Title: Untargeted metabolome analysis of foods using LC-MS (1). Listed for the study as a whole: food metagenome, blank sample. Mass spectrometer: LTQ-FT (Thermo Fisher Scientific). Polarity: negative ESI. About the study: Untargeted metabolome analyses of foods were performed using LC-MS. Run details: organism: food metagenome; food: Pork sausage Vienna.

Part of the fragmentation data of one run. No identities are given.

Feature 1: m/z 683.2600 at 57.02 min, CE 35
mass = [326.2582, 327.4052, 338.2571, 351.2212, 352.2241, 366.2161, 423.2937, 488.5106, 490.4082, 504.3191, 505.3044, 506.2953, 507.3967, 509.4318, 520.2567, 521.1993, 559.4091, 565.4291, 575.5032, 586.9933, 621.1050, 622.2391, 625.4885, 628.7969, 637.2917, 645.4530, 665.3262, 666.0595]
ab = [2, 2, 4, 8, 8, 2, 2, 2, 2, 16, 12, 6, 4, 6, 100, 3, 2, 2, 2, 3, 2, 4, 3, 2, 3, 2, 9, 5]

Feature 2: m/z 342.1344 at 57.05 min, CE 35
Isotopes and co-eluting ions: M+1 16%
mass = [135.1065, 177.8723, 300.0839, 323.3562, 324.3030, 327.1539, 328.1754]
ab = [1, 3, 1, 1, 1, 100, 2]

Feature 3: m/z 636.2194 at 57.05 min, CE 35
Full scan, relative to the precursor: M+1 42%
mass = [435.2151, 462.3021, 474.0027, 518.3572, 540.0303, 547.6331, 556.6208, 564.4587, 574.2830, 576.5349, 589.8364, 592.1548, 600.0546, 615.1003, 618.2102]
ab = [1, 6, 6, 6, 1, 1, 1, 1, 100, 2, 2, 1, 4, 1, 28]

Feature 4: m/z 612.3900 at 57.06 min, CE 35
mass = [224.0679, 310.8653, 332.3284, 391.1198, 431.4645, 454.1250, 459.0325, 464.0807, 474.2448, 489.3240, 508.4150, 512.2320, 515.4128, 524.9887, 544.6382, 548.3895, 549.4777, 552.6933, 554.3336, 564.8070, 566.4136, 568.3758, 569.3441, 576.1691, 582.8214, 593.1849, 593.8513, 594.6808]
ab = [3, 3, 1, 3, 2, 2, 3, 7, 6, 4, 100, 2, 7, 2, 3, 3, 3, 8, 4, 7, 3, 7, 4, 12, 2, 5, 8, 8]

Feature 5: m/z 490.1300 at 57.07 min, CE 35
mass = [214.0336, 248.2259, 328.1140, 333.3839, 373.2762, 382.0726, 391.1890, 394.0523, 418.1090, 428.4190, 430.4341, 431.3833, 443.2173, 446.3710, 448.1816, 449.7619, 452.2332, 454.2049, 455.1447, 463.3318, 468.6811, 471.1913, 472.4100, 473.2747, 475.2104, 476.1938]
ab = [1, 1, 2, 3, 2, 3, 2, 3, 3, 5, 5, 2, 6, 6, 1, 1, 2, 100, 2, 3, 1, 1, 6, 2, 1, 1]

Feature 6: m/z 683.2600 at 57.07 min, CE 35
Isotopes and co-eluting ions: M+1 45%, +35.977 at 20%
mass = [327.1487, 341.3567, 343.0991, 351.3863, 352.0661, 353.0709, 365.7220, 367.3338, 435.4557, 486.8045, 504.3766, 505.1827, 506.2021, 508.5201, 515.2155, 520.3369, 528.1611, 546.7864, 595.1297, 624.5090, 639.2274, 645.1325, 646.8735, 663.9682, 665.1407, 665.9516, 668.2396, 674.0203]
ab = [3, 2, 2, 5, 2, 2, 2, 3, 4, 2, 12, 4, 2, 5, 4, 100, 1, 3, 2, 3, 2, 2, 2, 3, 5, 2, 3, 1]

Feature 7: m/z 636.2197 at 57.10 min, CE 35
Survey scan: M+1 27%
mass = [275.1360, 285.3091, 297.0858, 462.2747, 474.2932, 518.2363, 540.5989, 546.3242, 574.2995, 576.3769, 589.8509, 592.3646, 598.7890, 600.0280, 617.4861, 618.1616]
ab = [1, 1, 1, 6, 4, 5, 1, 3, 100, 3, 3, 1, 1, 3, 2, 18]

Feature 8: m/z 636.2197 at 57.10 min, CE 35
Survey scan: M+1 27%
mass = [269.2581, 285.3283, 361.3366, 409.1248, 443.2145, 458.7933, 462.7615, 463.5442, 475.1602, 483.5572, 495.2333, 513.0062, 519.1973, 522.7603, 533.4771, 557.2582, 565.8704, 574.0766, 575.3458, 590.9861, 593.0780, 593.8937, 601.3000, 615.2227, 619.1638, 620.1779, 621.3055, 623.2304]
ab = [2, 4, 4, 2, 3, 2, 2, 2, 3, 3, 2, 2, 10, 4, 2, 11, 2, 5, 100, 3, 9, 2, 3, 1, 33, 3, 1, 3]

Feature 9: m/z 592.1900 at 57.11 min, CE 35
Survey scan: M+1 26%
mass = [175.2177, 223.0342, 287.1309, 347.3002, 360.2214, 374.2065, 392.0092, 398.3611, 404.2009, 418.3659, 420.3240, 460.3860, 468.0494, 509.2991, 514.4716, 529.3978, 530.5214, 531.3098, 532.2040, 544.9243, 545.7751, 546.5518, 548.3095, 549.0506, 556.3657, 564.4492, 574.1601, 582.6240]
ab = [14, 16, 16, 15, 29, 13, 39, 6, 33, 100, 32, 9, 14, 6, 7, 21, 7, 13, 33, 15, 23, 6, 41, 21, 15, 53, 13, 7]

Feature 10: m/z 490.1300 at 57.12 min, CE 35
mass = [170.9261, 204.8652, 255.2580, 264.9153, 279.0556, 334.3346, 335.1725, 360.2067, 375.3909, 384.1899, 405.1883, 427.3814, 428.2094, 443.9251, 445.6819, 447.4539, 452.2021, 454.1812, 455.3103, 460.1850, 476.2113, 480.9477]
ab = [2, 2, 1, 1, 1, 2, 1, 1, 3, 2, 1, 2, 1, 6, 4, 2, 3, 100, 8, 1, 2, 2]

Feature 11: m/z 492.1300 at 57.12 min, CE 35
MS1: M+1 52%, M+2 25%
mass = [244.1005, 292.0424, 311.3473, 329.2928, 365.1406, 372.2186, 377.4373, 385.4209, 402.4374, 403.4564, 404.2759, 406.9921, 416.3375, 418.4082, 430.9749, 445.4142, 446.2119, 446.9664, 448.3443, 454.1745, 455.2452, 456.2355, 457.3110, 463.2691, 464.5111, 474.2157, 476.9903, 481.2936]
ab = [2, 3, 3, 2, 3, 3, 1, 2, 4, 5, 6, 6, 2, 1, 2, 13, 8, 3, 44, 42, 13, 100, 5, 5, 2, 10, 4, 2]

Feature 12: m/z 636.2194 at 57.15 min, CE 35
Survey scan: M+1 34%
mass = [297.0754, 298.1235, 309.1779, 433.2210, 463.2526, 474.3968, 475.2516, 519.0611, 523.4816, 531.5806, 549.1434, 563.4710, 575.2249, 591.2685, 592.7858, 601.2712, 601.9220, 603.1382, 617.0587, 619.0640]
ab = [1, 1, 3, 1, 10, 1, 6, 3, 6, 2, 2, 1, 100, 4, 2, 10, 6, 2, 4, 16]

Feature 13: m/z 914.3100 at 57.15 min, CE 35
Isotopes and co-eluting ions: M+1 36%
mass = [345.1329, 352.3325, 462.4449, 563.4536, 597.3526, 607.3501, 610.9128, 625.3273, 634.8710, 641.2393, 654.4521, 664.3619, 750.9669, 751.5934, 755.7060, 785.3039, 808.0590, 817.8626, 821.3080, 849.5146, 851.3935, 852.2581, 869.9163, 870.6398, 871.6143, 882.4734, 889.9006, 896.3367]
ab = [2, 4, 7, 9, 3, 6, 4, 8, 3, 100, 10, 96, 7, 2, 9, 10, 2, 6, 4, 3, 4, 3, 5, 5, 3, 4, 3, 3]

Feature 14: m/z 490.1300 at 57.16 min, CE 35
mass = [265.2205, 341.0485, 355.2341, 359.2365, 402.1542, 431.9367, 443.3997, 445.2471, 446.3804, 454.1830, 454.9608, 472.1141, 472.8396, 473.5049, 475.1700]
ab = [2, 1, 1, 1, 3, 1, 5, 2, 5, 100, 3, 4, 2, 1, 2]

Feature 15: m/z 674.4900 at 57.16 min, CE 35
mass = [244.1636, 376.3764, 411.4299, 420.3273, 455.3316, 463.3869, 477.5311, 488.2480, 548.3890, 577.9651, 584.1969, 589.2590, 598.1516, 605.7542, 612.3975, 616.9444, 628.0982, 628.8293, 630.2592, 635.7498, 636.3959, 638.1098, 642.3577, 643.1857, 644.2475, 646.4996, 656.2454, 657.5416]
ab = [25, 14, 21, 31, 29, 30, 17, 44, 24, 66, 14, 42, 52, 22, 97, 32, 100, 42, 42, 14, 41, 44, 72, 22, 17, 21, 65, 31]

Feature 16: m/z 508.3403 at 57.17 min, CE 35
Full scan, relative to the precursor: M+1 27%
mass = [152.8581, 205.2305, 221.9980, 224.2387, 225.2343, 242.0378, 273.9852, 281.3321, 283.2593, 335.2977, 421.0919, 433.3557, 447.2848, 463.3125, 465.0966, 466.2120, 471.2111, 472.3828, 473.1675, 474.0379, 491.0764, 494.8237, 499.9860]
ab = [1, 1, 1, 2, 2, 1, 1, 43, 100, 1, 2, 1, 1, 3, 5, 2, 1, 2, 3, 2, 6, 2, 1]

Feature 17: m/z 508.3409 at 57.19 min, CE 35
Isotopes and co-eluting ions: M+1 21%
mass = [224.0426, 242.2401, 281.3336, 283.2979, 311.3636, 456.1935, 464.0395, 470.2935, 471.9795, 490.5363]
ab = [4, 3, 1, 100, 1, 1, 4, 2, 4, 2]

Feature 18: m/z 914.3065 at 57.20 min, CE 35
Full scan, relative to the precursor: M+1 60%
mass = [386.3864, 421.2037, 457.4306, 514.8636, 597.1297, 607.3692, 625.1135, 631.0699, 638.3550, 641.1555, 664.3324, 676.2995, 706.9368, 716.6168, 723.2245, 751.5964, 765.8928, 773.0331, 785.2797, 808.4542, 828.8686, 862.3593, 867.8793, 869.3090, 871.3843, 879.8960, 894.4150, 896.2723]
ab = [5, 4, 4, 5, 8, 4, 6, 5, 8, 100, 93, 2, 4, 2, 2, 11, 2, 5, 12, 8, 12, 3, 9, 14, 4, 4, 6, 41]

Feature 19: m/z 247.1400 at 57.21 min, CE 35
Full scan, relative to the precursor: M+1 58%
mass = [202.9993, 229.0998, 231.2057]
ab = [2, 100, 3]

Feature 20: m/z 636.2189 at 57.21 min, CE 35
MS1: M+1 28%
mass = [333.3433, 403.4853, 419.0571, 423.5211, 448.1132, 459.4637, 460.9963, 463.2350, 474.3085, 475.0689, 483.2234, 496.1338, 519.2537, 527.2324, 535.0128, 541.4918, 550.4489, 556.5180, 557.2418, 563.0300, 575.3508, 577.3407, 589.4241, 590.8858, 592.3787, 593.2720, 600.9490, 619.1959]
ab = [4, 5, 2, 8, 2, 2, 6, 5, 2, 12, 3, 4, 2, 4, 10, 5, 2, 3, 3, 2, 100, 5, 6, 14, 6, 3, 6, 24]

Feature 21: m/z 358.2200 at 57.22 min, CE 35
mass = [179.0827, 221.2089, 222.0338, 252.9599, 263.0913, 265.2460, 278.1505, 283.2448, 285.1906, 287.8343, 291.0057, 299.0291, 300.0111, 312.1356, 314.2964, 315.2039, 319.9748, 322.0274, 323.1163, 326.3022, 328.0852, 329.2704, 339.3011, 340.2922, 341.3039, 342.1729, 343.4132, 344.1792]
ab = [7, 20, 4, 4, 4, 12, 6, 100, 9, 5, 3, 2, 3, 9, 41, 13, 4, 31, 18, 4, 3, 8, 10, 92, 11, 3, 5, 18]

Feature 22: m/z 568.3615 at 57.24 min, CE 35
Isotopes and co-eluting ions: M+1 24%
mass = [508.3964]
ab = [100]

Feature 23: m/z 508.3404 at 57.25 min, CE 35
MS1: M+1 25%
mass = [242.1332, 283.3156, 311.3259, 420.1946, 422.1671, 446.1450, 462.9514, 464.1719, 470.3264, 472.2224, 478.3091, 490.2815, 491.0602]
ab = [2, 100, 1, 3, 1, 1, 2, 5, 2, 4, 3, 1, 2]

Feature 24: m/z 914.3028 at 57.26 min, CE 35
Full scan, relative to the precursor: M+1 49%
mass = [313.1815, 370.2896, 558.3181, 597.4093, 607.3021, 620.5046, 622.5992, 638.5002, 641.3884, 664.2746, 713.3699, 739.6127, 750.9611, 751.5663, 785.2794, 806.2688, 811.0837, 852.2395, 855.6060, 867.9744, 877.5826, 895.7734, 896.5241, 899.4439, 902.9479]
ab = [2, 3, 6, 25, 1, 5, 5, 16, 63, 100, 5, 3, 17, 4, 25, 4, 3, 9, 3, 4, 4, 5, 2, 2, 5]

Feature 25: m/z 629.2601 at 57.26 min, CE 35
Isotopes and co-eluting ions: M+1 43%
mass = [224.1100, 253.2906, 272.2874, 285.1524, 333.2207, 344.2804, 382.9481, 447.3895, 450.4205, 462.2460, 477.1477, 493.4703, 509.0291, 538.9811, 541.3210, 555.2717, 567.5186, 585.2577, 597.4525, 610.5520, 611.2604]
ab = [1, 1, 2, 5, 12, 1, 1, 1, 2, 1, 2, 2, 1, 1, 8, 2, 3, 100, 5, 3, 5]

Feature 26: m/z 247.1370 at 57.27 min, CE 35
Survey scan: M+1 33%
mass = [203.1047, 210.9642, 229.1898, 231.1584]
ab = [3, 1, 100, 2]

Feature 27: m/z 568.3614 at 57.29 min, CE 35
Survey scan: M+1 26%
mass = [508.4073]
ab = [100]

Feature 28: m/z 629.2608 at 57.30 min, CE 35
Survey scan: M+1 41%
mass = [239.0635, 255.1672, 257.2935, 285.1498, 287.3521, 301.0159, 333.1938, 345.2685, 449.2057, 495.0180, 523.2668, 539.1727, 541.2315, 553.4023, 567.2958, 585.2600, 586.2039, 597.2818, 607.1927, 611.2821, 615.2986]
ab = [3, 2, 1, 5, 2, 1, 10, 2, 2, 1, 1, 2, 1, 1, 1, 100, 2, 2, 1, 10, 1]

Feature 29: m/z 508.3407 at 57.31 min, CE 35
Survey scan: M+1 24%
mass = [224.2212, 242.1853, 281.2943, 283.3506, 311.1675, 464.1392, 470.3172, 472.3118, 491.1479]
ab = [5, 1, 1, 100, 1, 4, 2, 4, 3]

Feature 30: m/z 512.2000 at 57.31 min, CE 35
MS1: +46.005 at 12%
mass = [253.1695, 285.3043, 286.1205, 297.0281, 335.2369, 423.5217, 438.9365, 452.2930, 462.0925, 466.2272, 468.3118, 476.1140, 480.3051, 485.3082, 493.5386, 494.3532, 497.0411]
ab = [10, 2, 3, 6, 2, 3, 1, 4, 1, 4, 9, 12, 100, 1, 3, 4, 1]

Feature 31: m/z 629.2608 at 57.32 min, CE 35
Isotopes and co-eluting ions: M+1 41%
mass = [233.1545, 239.1881, 285.2647, 285.9219, 302.6858, 333.2059, 334.2196, 391.0911, 496.3104, 514.3840, 524.2901, 541.8192, 553.5938, 554.3629, 558.1605, 561.9970, 567.2138, 568.5057, 570.4939, 571.4628, 583.9393, 585.2353, 586.3150, 592.0759, 593.9391, 609.0640, 611.6066, 616.2418]
ab = [2, 3, 12, 2, 2, 7, 13, 2, 2, 1, 2, 3, 2, 3, 3, 3, 4, 3, 7, 1, 2, 53, 100, 6, 1, 4, 9, 3]

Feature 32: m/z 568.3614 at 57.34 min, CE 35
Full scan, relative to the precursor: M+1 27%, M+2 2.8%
mass = [508.3702]
ab = [100]

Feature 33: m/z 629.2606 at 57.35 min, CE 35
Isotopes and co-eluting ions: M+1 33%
mass = [239.2044, 285.2156, 287.3398, 333.2944, 523.2101, 541.1671, 553.3615, 567.5499, 583.3081, 585.2962, 593.3734, 610.6988, 611.7130]
ab = [5, 7, 3, 8, 1, 4, 2, 1, 3, 100, 1, 2, 1]

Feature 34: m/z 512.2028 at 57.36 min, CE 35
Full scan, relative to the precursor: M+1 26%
mass = [201.8662, 253.1581, 296.9899, 437.1371, 456.1861, 468.4268, 474.3342, 476.1445, 477.2110, 480.2231, 494.1210]
ab = [1, 6, 4, 6, 1, 2, 4, 14, 1, 100, 12]

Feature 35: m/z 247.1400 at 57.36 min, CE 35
mass = [203.0241, 229.1858, 231.0539, 232.0940]
ab = [1, 100, 3, 1]

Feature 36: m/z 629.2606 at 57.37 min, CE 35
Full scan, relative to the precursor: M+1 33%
mass = [225.9472, 239.0458, 287.1906, 288.0121, 333.3472, 334.2786, 400.3870, 431.1498, 448.3414, 483.1769, 510.4968, 542.3934, 546.0756, 553.7770, 559.1188, 566.2552, 567.3705, 570.4305, 572.5403, 583.9647, 585.2879, 586.2485, 594.3196, 597.7038, 611.4867, 612.4197]
ab = [1, 11, 2, 1, 4, 5, 1, 1, 2, 1, 2, 3, 1, 6, 2, 1, 1, 1, 3, 5, 83, 100, 3, 2, 5, 13]

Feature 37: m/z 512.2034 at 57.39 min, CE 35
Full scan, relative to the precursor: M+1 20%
mass = [253.2379, 286.3353, 297.2219, 308.3718, 310.9045, 313.2515, 320.2847, 383.1738, 418.6895, 437.2957, 452.3032, 466.1802, 468.2449, 476.1560, 480.3137, 493.6523, 494.7740, 497.0607]
ab = [3, 3, 7, 1, 2, 1, 2, 2, 1, 2, 1, 5, 2, 14, 100, 4, 4, 2]

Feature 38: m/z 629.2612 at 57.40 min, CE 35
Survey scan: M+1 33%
mass = [239.0684, 255.1583, 285.2535, 333.2166, 334.2126, 346.0068, 356.4009, 431.4094, 433.2092, 541.8067, 542.4771, 567.3175, 568.6214, 584.0646, 585.2628, 586.3589, 607.8511, 611.7557, 613.5848]
ab = [3, 1, 12, 12, 9, 4, 1, 1, 1, 4, 3, 2, 2, 3, 68, 100, 1, 2, 1]

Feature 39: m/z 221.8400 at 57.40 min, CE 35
mass = [91.9495, 123.9527, 138.1266, 149.0287, 150.9605, 160.9403, 162.9886, 165.0081, 174.0021, 177.1298, 178.0724, 179.0275, 180.1733, 184.8541, 185.9635, 186.8820, 202.8452, 203.9043, 204.8377, 206.1665, 207.1425]
ab = [2, 2, 3, 3, 3, 5, 2, 2, 2, 26, 3, 5, 3, 5, 2, 3, 7, 100, 7, 15, 5]

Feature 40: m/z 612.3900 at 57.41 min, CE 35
mass = [219.2275, 253.1180, 347.8091, 437.3640, 462.2607, 508.4102, 514.1426, 524.6959, 525.3566, 527.2072, 537.3585, 539.0756, 539.6775, 550.1442, 552.3294, 554.9708, 568.2918, 574.2017, 576.2655, 589.2744, 589.9123, 594.2226]
ab = [1, 2, 2, 1, 2, 100, 4, 4, 1, 5, 2, 2, 2, 1, 12, 2, 6, 5, 3, 8, 8, 5]

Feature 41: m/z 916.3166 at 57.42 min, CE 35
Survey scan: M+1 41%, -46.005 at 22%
mass = [300.0774, 305.9085, 438.1974, 480.7948, 581.5993, 599.1229, 615.3510, 622.7097, 636.5682, 642.1865, 643.5354, 664.2908, 665.5581, 666.5347, 680.5884, 719.5525, 733.7790, 779.4121, 834.1903, 840.1858, 856.6462, 869.9589, 872.1763, 879.9288, 885.3073, 897.4122, 898.7155]
ab = [24, 20, 17, 23, 56, 14, 28, 45, 33, 23, 90, 25, 14, 100, 27, 50, 24, 41, 12, 41, 56, 46, 31, 38, 27, 54, 24]

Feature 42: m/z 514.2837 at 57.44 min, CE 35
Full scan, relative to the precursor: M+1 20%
mass = [286.3404, 300.3219, 351.3717, 353.4282, 357.3244, 369.3476, 387.3580, 394.2620, 402.2488, 415.4206, 446.3815, 450.2549, 450.8978, 460.3159, 464.5181, 466.1440, 468.2206, 469.0215, 470.1229, 471.1431, 476.4086, 478.1778, 482.4094, 491.7608, 495.3051, 496.2052, 497.5490, 500.6810]
ab = [8, 7, 19, 25, 13, 16, 9, 9, 7, 11, 7, 8, 7, 7, 15, 7, 19, 13, 19, 13, 45, 100, 23, 8, 12, 83, 32, 14]

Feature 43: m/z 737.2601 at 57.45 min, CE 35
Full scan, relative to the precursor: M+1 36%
mass = [281.3127, 486.2137, 504.7814, 516.3803, 561.2537, 616.2698, 632.1348, 653.5854, 663.9576, 674.6144, 690.7488, 693.0369, 701.2936, 718.9178, 719.9008]
ab = [17, 18, 100, 14, 22, 15, 28, 25, 27, 84, 34, 93, 48, 98, 18]

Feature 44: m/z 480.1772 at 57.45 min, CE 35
mass = [150.1292, 239.2143, 253.2295, 267.2647, 283.3239, 285.1708, 299.3063, 308.0004, 313.2897, 372.3546, 374.4320, 391.3719, 392.3578, 394.0399, 400.0618, 406.2559, 408.0983, 418.2043, 420.1523, 433.7258, 436.2034, 437.2375, 442.1318, 444.1779, 450.1885, 462.2233, 463.1808, 465.2365]
ab = [4, 3, 4, 3, 5, 14, 4, 4, 3, 5, 3, 10, 6, 3, 3, 3, 11, 13, 4, 3, 81, 4, 13, 15, 6, 100, 6, 6]

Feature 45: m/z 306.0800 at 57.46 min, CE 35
mass = [127.9594, 142.9065, 160.1512, 160.8029, 175.1510, 177.0525, 178.9833, 179.9704, 187.1011, 193.2426, 194.0587, 210.0256, 221.7653, 232.0291, 236.1916, 242.1728, 243.2424, 246.0987, 254.0876, 259.9428, 263.2330, 269.2941, 270.0653, 272.1163, 279.0205, 287.1473, 288.0470, 289.0249]
ab = [18, 3, 9, 1, 4, 7, 8, 1, 1, 1, 2, 6, 1, 3, 4, 3, 7, 2, 100, 2, 1, 2, 7, 81, 1, 56, 80, 2]

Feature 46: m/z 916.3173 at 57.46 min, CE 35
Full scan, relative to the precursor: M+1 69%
mass = [540.4165, 854.4247, 859.4107]
ab = [71, 80, 100]

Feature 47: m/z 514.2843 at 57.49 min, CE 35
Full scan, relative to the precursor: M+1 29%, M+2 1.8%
mass = [218.2440, 267.2301, 336.0369, 348.3301, 351.3302, 352.2789, 354.4159, 369.3519, 371.3245, 396.3002, 402.3329, 412.3806, 413.6974, 414.7327, 428.4048, 431.2997, 450.8080, 452.3201, 455.9874, 467.9398, 470.4711, 476.0646, 478.2767, 479.4227, 482.3195, 496.3198, 497.1942, 512.2800]
ab = [6, 10, 13, 10, 32, 6, 8, 15, 20, 7, 8, 8, 26, 8, 14, 8, 14, 11, 6, 6, 12, 11, 82, 21, 30, 100, 18, 10]

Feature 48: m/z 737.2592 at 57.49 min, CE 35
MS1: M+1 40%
mass = [213.9371, 302.1240, 452.1547, 464.3473, 535.0298, 577.1653, 649.3896, 661.3860, 687.4232, 690.8236, 693.2432, 700.5942, 705.0746, 718.9973, 719.7132]
ab = [36, 22, 18, 17, 14, 100, 89, 59, 45, 85, 98, 24, 20, 49, 99]

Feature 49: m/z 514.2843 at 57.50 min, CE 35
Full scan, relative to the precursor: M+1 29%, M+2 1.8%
mass = [287.0285, 335.3321, 353.2267, 353.9770, 368.3548, 369.1685, 370.3843, 371.4514, 372.2152, 385.2896, 396.6548, 416.7631, 420.0217, 424.0803, 425.2672, 431.8132, 441.0592, 446.9831, 451.4520, 453.2105, 461.1196, 465.5089, 469.0291, 471.2007, 477.3098, 479.1523, 496.9212, 497.7363]
ab = [9, 11, 100, 40, 21, 21, 37, 13, 23, 18, 25, 10, 15, 16, 16, 30, 19, 16, 11, 11, 9, 14, 45, 10, 34, 46, 43, 45]

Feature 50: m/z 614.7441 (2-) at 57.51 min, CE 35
mass = [174.9780, 287.3850, 331.1406, 429.3375, 447.4152, 450.2717, 467.3941, 481.1790, 499.5369, 509.0689, 511.0558, 514.5634, 519.9858, 527.4017, 528.5384, 547.1468, 552.2563, 553.4759, 555.3062, 568.3371, 569.3016, 571.2364, 572.0296, 579.1242, 585.1005, 585.7214, 597.2404, 601.3057]
ab = [2, 4, 2, 2, 2, 6, 1, 2, 2, 3, 20, 4, 1, 20, 1, 2, 2, 7, 8, 4, 5, 100, 2, 5, 5, 1, 11, 3]

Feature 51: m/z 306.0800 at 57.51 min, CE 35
mass = [99.0208, 127.9874, 143.0758, 159.8862, 171.1588, 176.9789, 179.0659, 185.2081, 197.1248, 205.0546, 210.1268, 213.1567, 231.2314, 242.1863, 243.2412, 244.2196, 245.2794, 245.9807, 254.1819, 262.1505, 268.0989, 269.1598, 272.0782, 275.3331, 287.3128, 288.2185, 290.1349, 291.1505]
ab = [1, 11, 11, 7, 1, 11, 11, 2, 2, 1, 7, 3, 1, 1, 3, 2, 2, 2, 100, 4, 3, 6, 93, 2, 60, 55, 7, 1]
